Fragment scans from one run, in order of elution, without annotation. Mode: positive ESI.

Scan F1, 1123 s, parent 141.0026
[64.9361,9] [75.0013,9] [76.9290,28] [78.9515,8] [78.9636,31] [79.0127,100] [84.9288,9] [86.9373,9] [93.0687,10] [93.9324,9] [94.9626,22] [96.9276,17] [106.9586,15] [108.9563,13] [108.9742,27] [109.0233,58] [122.9473,55] [122.9872,19]

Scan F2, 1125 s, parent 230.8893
[84.9603,100] [112.8985,27] [113.9746,6] [129.0007,8] [150.9607,10] [152.9003,24] [154.9173,15] [154.9736,12] [156.8883,27] [166.9558,23] [180.9727,22] [182.9300,20] [194.9846,7] [198.9395,19] [198.9545,15] [200.0080,8] [208.8775,6] [212.9467,13]

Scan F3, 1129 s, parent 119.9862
[71.9275,20] [73.9460,10] [84.9560,5] [87.9244,18] [87.9371,5] [87.9549,15] [88.9520,10] [89.9390,20] [91.9327,9] [91.9654,10] [102.0076,100] [102.0391,17] [103.0027,6] [104.9621,17] [115.9290,11] [119.9828,8]

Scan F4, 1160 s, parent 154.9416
[84.9581,8] [95.0078,10] [122.9300,15] [123.0034,100] [124.9642,5] [131.9403,6] [136.9302,40] [136.9821,9] [137.0179,10] [154.9414,13]

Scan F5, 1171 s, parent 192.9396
[84.9589,17] [118.9420,4] [120.9488,16] [129.1267,3] [146.9375,46] [146.9767,7] [147.0107,3] [160.9490,15] [160.9879,31] [165.0838,2] [174.9691,19] [174.9897,31] [175.0670,3] [183.9458,8] [192.9397,100]

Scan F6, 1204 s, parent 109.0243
[58.9501,7] [76.9279,9] [79.0119,58] [80.9454,5] [80.9926,14] [81.0322,13] [84.9575,18] [90.9023,8] [109.0253,100]

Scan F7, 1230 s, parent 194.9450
[55.9321,20] [84.9597,73] [116.9837,30] [130.9646,100] [140.9597,17] [149.0013,29] [158.9938,23] [162.9529,43] [163.0673,12] [166.9575,44] [167.0213,32] [176.9701,86] [177.0126,13] [177.0284,40] [185.9349,14]

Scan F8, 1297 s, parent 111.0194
[92.9444,15] [93.0127,100] [111.0217,65]

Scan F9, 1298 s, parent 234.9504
[84.0779,13] [106.9876,13] [111.8908,8] [116.8897,27] [136.9297,40] [145.0388,17] [172.9319,49] [177.8806,42] [184.8839,51] [184.9408,10] [184.9705,43] [190.8874,12] [198.8520,27] [198.8860,15] [198.9327,100] [206.9439,13] [216.9388,48] [216.9775,17]

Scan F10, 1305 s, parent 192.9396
[56.9419,5] [71.0165,8] [74.9520,5] [78.9814,8] [84.9598,100] [96.9390,5] [100.9302,28] [130.9581,6] [134.9365,5] [142.9488,8] [146.9411,19] [146.9613,11] [148.9574,12] [156.9707,17] [169.9184,11] [172.9363,14] [174.9636,22] [174.9840,16]

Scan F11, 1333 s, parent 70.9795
[56.9626,32] [59.4950,5] [62.1719,4] [70.9784,100]

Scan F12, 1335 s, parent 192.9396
[84.9592,5] [123.0457,11] [128.9612,3] [146.9358,60] [146.9770,5] [147.0216,11] [156.9763,21] [160.9898,6] [164.9300,23] [174.9262,30] [174.9715,18] [175.0139,26] [175.0686,24] [192.9405,100]

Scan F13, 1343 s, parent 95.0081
[76.9640,9] [76.9767,12] [76.9978,20] [84.9578,14] [85.9760,16] [89.9670,4] [92.9898,13] [95.0081,100]

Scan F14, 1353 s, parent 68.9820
[59.4686,100]

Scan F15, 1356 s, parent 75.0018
[56.9648,31] [65.9928,19] [66.1303,3] [66.5067,2] [75.0022,100]

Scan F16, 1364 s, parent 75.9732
[57.9793,100] [58.0008,6] [58.9577,46] [67.9714,29] [75.9757,89]

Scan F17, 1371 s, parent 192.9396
[84.9570,6] [128.9636,8] [130.9658,6] [146.9359,14] [146.9729,7] [146.9972,7] [147.1879,1] [156.9486,5] [160.9919,5] [174.9671,23] [175.0244,1] [175.1334,1] [175.1892,1] [192.9402,100]

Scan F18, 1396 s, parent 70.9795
[70.9381,1] [70.9803,28] [71.0486,100]

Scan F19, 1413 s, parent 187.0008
[106.9504,33] [108.9762,42] [110.9904,35] [116.9760,9] [118.9196,10] [118.9651,8] [124.9645,67] [132.9028,29] [136.9286,100] [138.9803,63] [139.0229,17] [140.9546,49] [140.9831,54] [150.9136,16] [150.9514,35] [154.9796,20] [168.9520,21] [168.9889,63]

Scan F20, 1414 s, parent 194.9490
[59.0682,17] [72.9333,5] [84.9589,100] [86.9517,7] [98.9836,10] [116.9771,13] [118.9428,6] [120.9498,6] [130.9039,6] [134.9430,7] [140.9631,5] [158.9009,8] [158.9531,12] [158.9670,9] [166.9588,16] [176.9622,7] [177.0290,8] [194.9527,28]

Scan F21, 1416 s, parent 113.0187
[68.9824,5] [75.0033,8] [76.9969,5] [80.9484,4] [84.9597,21] [87.9359,5] [93.0119,5] [94.9373,4] [94.9699,5] [95.0079,100] [113.0187,66]

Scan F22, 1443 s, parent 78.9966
[56.9661,2] [58.9680,6] [60.9854,19] [70.4682,5] [71.8323,2] [76.9978,10] [78.9954,100]

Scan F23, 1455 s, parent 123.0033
[73.9417,2] [84.9604,4] [86.9611,5] [86.9905,10] [90.9042,8] [90.9686,4] [95.0072,51] [104.9265,2] [104.9621,4] [104.9922,4] [105.0026,10] [123.0026,100]

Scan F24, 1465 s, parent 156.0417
[59.9274,17] [72.0895,62] [76.9938,28] [78.9823,65] [79.0063,7] [79.0224,3] [79.9670,42] [84.9592,25] [87.9610,25] [95.9576,49] [110.0677,10] [125.9636,19] [138.9648,66] [156.0439,100]

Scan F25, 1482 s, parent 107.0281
[59.0063,7] [70.9794,12] [74.9507,5] [77.0034,3] [77.0171,17] [78.9979,12] [88.9516,14] [88.9916,41] [97.9572,9] [105.0101,3] [107.0276,100]

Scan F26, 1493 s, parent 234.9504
[84.9599,11] [145.0196,14] [157.0232,9] [159.9054,5] [166.9527,5] [170.9316,13] [175.8983,11] [180.9323,21] [184.9574,12] [186.8602,5] [188.9036,8] [198.9295,100] [216.8528,15] [216.9093,9] [216.9412,46]

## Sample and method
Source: Mus musculus
MS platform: 6545 Q-TOF LC/MS
Treatment: LPS ARDS plus IL10 engineered EVs
Health: ARDS model
Extract: chloroform-methanol-water (1:3:1)
Latitude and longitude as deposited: 40.00 N, 83.02 W
Material: bronchoalveolar lavage fluid
Study: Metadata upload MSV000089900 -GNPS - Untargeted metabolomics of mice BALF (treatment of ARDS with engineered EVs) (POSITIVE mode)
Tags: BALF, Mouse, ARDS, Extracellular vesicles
